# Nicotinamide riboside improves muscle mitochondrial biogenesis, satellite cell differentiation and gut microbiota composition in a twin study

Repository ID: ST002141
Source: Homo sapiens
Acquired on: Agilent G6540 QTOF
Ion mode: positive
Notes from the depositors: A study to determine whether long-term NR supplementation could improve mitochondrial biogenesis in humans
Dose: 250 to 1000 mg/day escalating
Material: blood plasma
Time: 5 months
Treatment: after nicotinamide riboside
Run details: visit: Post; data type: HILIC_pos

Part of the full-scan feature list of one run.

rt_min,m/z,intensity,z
4.65,557.446,5.8e2,-
4.65,111.055,4.2e2,-
4.65,227.212,3.9e2,-
4.66,707.493,8.5e2,-
4.66,312.324,8.0e2,-
4.66,237.234,6.6e2,-
4.67,295.216,3.9e2,-
4.68,230.159,6.7e2,-
4.68,250.178,6.4e2,-
4.68,685.433,4.9e2,-
4.68,195.185,4.8e2,-
4.70,173.078,1.7e3,-
4.70,804.840,8.9e2,-
4.70,1383.733,8.2e2,1
4.70,1247.257,7.2e2,-
4.70,908.828,5.1e2,-
4.70,975.307,4.2e2,-
4.71,635.877,8.5e2,-
4.71,1043.293,6.9e2,-
4.71,457.350,6.9e2,-
4.71,54.924,5.0e2,-
4.71,1451.217,4.7e2,-
4.71,77.071,4.2e2,-
4.72,132.003,2.1e3,-
4.72,531.383,5.8e2,-
4.74,304.102,1.4e3,-
4.74,636.872,4.4e2,-
4.74,907.321,4.4e2,-
4.75,399.306,1.4e3,1
4.75,1043.799,8.5e2,-
4.75,413.322,7.2e2,-
4.75,575.409,5.7e2,-
4.75,501.372,5.0e2,-
4.75,473.346,4.2e2,-
4.76,1212.762,1.2e3,1
4.76,771.855,8.9e2,-
4.76,92.981,6.0e2,-
4.76,1213.261,5.2e2,2
4.76,65.606,4.1e2,-
4.77,65.019,9.8e2,-
4.77,487.356,8.7e2,-
4.77,385.291,8.4e2,-
4.77,907.825,7.9e2,-
4.77,736.857,6.3e2,-
4.77,1383.234,5.3e2,-
4.78,140.068,2.0e3,-
4.78,355.281,1.0e3,-
4.78,369.295,7.0e2,-
4.78,1009.304,6.7e2,-
4.78,429.316,6.6e2,-
4.78,1145.279,6.1e2,-
4.78,1044.795,5.4e2,-
4.78,772.846,4.4e2,-
4.79,1144.776,1.5e3,1
4.79,872.828,1.2e3,-
4.79,1076.790,1.2e3,1
4.79,940.816,1.1e3,1
4.79,1280.751,1.1e3,-
4.79,1552.696,1.0e3,1
4.79,1416.723,9.8e2,-
4.79,975.814,8.6e2,-
4.79,1315.246,7.7e2,2
4.79,1553.203,6.6e2,-
4.79,1519.206,5.7e2,2
4.79,1587.195,5.7e2,2
4.79,273.169,4.4e2,-
4.79,89.289,3.9e2,-
4.79,215.123,3.7e2,-
4.80,1008.803,1.2e3,1
4.80,1484.713,1.1e3,1
4.80,1348.739,1.0e3,1
4.80,1349.242,6.8e2,-
4.80,1417.227,5.7e2,-
4.80,1111.284,5.5e2,2
4.80,1451.229,5.5e2,2
4.80,1281.250,5.2e2,-
4.80,341.266,5.1e2,-
4.80,1485.212,4.7e2,2
4.81,1586.692,2.3e3,1
4.81,587.545,4.6e2,-
4.82,217.105,1.3e3,-
4.82,1316.748,4.5e2,-
4.83,173.078,2.0e3,-
4.83,1220.760,5.2e2,-
4.83,210.159,4.5e2,-
4.83,1288.741,4.3e2,-
4.83,208.135,4.3e2,-
4.83,880.822,3.7e2,-
4.83,136.112,3.6e2,-
4.84,250.178,8.2e2,-
4.84,540.889,7.3e2,-
4.84,142.097,6.5e2,-
4.84,1032.768,5.5e2,-
4.84,174.123,5.1e2,-
4.84,1508.680,4.3e2,-
4.84,1576.666,4.1e2,-
4.84,1016.792,4.1e2,-
4.84,1356.729,4.1e2,-
4.84,1207.745,3.8e2,-
4.85,161.128,2.1e3,-
4.85,310.310,1.0e3,-
4.85,559.515,7.4e2,-
4.85,1152.774,6.8e2,-
4.85,1304.719,6.6e2,-
4.85,1168.742,6.6e2,-
4.85,1372.700,4.5e2,-
4.85,123.055,3.7e2,-
4.86,488.870,9.4e2,-
4.86,255.097,8.6e2,-
4.86,964.779,8.5e2,-
4.86,1236.728,6.9e2,-
4.86,948.807,6.1e2,-
4.86,155.118,5.4e2,-
4.86,311.253,5.1e2,-
4.86,1084.782,5.0e2,-
4.87,608.874,1.5e3,-
4.87,692.833,1.0e3,-
4.87,896.797,9.5e2,-
4.87,1100.755,7.6e2,-
4.87,483.408,6.8e2,-
4.87,628.498,5.5e2,-
4.87,199.129,4.2e2,-
4.87,676.859,4.2e2,-
4.87,126.103,3.9e2,-
4.88,216.922,1.9e3,-
4.88,413.266,1.3e3,-
4.88,259.152,5.5e2,-
4.88,626.845,4.4e2,-
4.88,694.832,4.2e2,-
4.89,133.032,1.4e3,-
4.89,104.053,9.3e2,-
4.89,941.887,6.1e2,-
4.89,409.370,4.6e2,-
4.89,265.116,4.0e2,-
4.89,702.534,3.8e2,-
4.89,688.517,3.7e2,-
4.90,329.997,1.7e3,-
4.90,570.457,1.6e3,1
4.90,397.984,7.5e2,-
4.90,215.127,5.3e2,-
4.90,333.299,5.1e2,-
4.90,237.232,4.9e2,-
4.91,420.883,1.1e3,-
4.91,377.325,5.7e2,-
4.91,490.868,5.1e2,-
4.91,227.154,5.0e2,-
4.91,450.319,4.4e2,-
4.91,243.287,4.1e2,-
4.91,615.481,3.8e2,-
4.92,556.857,1.1e3,-
4.92,144.103,7.2e2,-
4.92,218.920,6.3e2,-
4.93,556.863,1.3e3,-
4.93,624.846,1.1e3,-
4.93,360.322,8.8e2,-
4.93,600.466,8.7e2,-
4.93,223.152,6.7e2,-
4.93,558.858,6.3e2,-
4.93,513.417,5.2e2,-
4.93,391.340,4.1e2,-
4.94,364.341,9.2e2,-
4.94,760.820,8.6e2,-
4.94,105.954,8.4e2,-
4.95,352.898,1.0e3,-
4.95,828.807,7.3e2,-
4.95,284.912,6.4e2,-
4.95,311.258,4.1e2,-
4.95,762.820,4.0e2,-
4.95,141.103,3.7e2,-
4.96,103.955,2.0e3,-
4.96,527.434,8.5e2,-
4.96,469.393,5.8e2,-
4.96,363.310,5.0e2,-
4.96,425.367,4.7e2,-
4.96,265.961,3.7e2,-
4.97,284.909,7.5e2,-
4.97,422.881,6.5e2,-
4.97,125.032,5.5e2,-
4.97,540.882,5.4e2,-
4.97,208.133,4.9e2,-
4.98,310.312,1.3e3,1
4.98,223.156,6.8e2,-
4.98,156.113,4.6e2,-
4.99,488.874,8.5e2,-
4.99,218.919,7.7e2,-
4.99,439.382,6.6e2,-
4.99,309.226,4.8e2,-
5.00,308.293,8.1e2,-
5.00,82.945,3.9e2,-
5.00,199.180,3.9e2,-
5.01,216.923,1.7e3,-
5.01,435.320,6.3e2,-
5.01,145.985,5.3e2,-
5.01,414.275,5.1e2,-
5.01,381.341,4.5e2,-
5.01,90.934,4.2e2,-
5.01,289.293,4.1e2,-
5.02,338.342,2.2e3,-
5.02,380.337,1.0e3,-
5.02,188.128,5.6e2,-
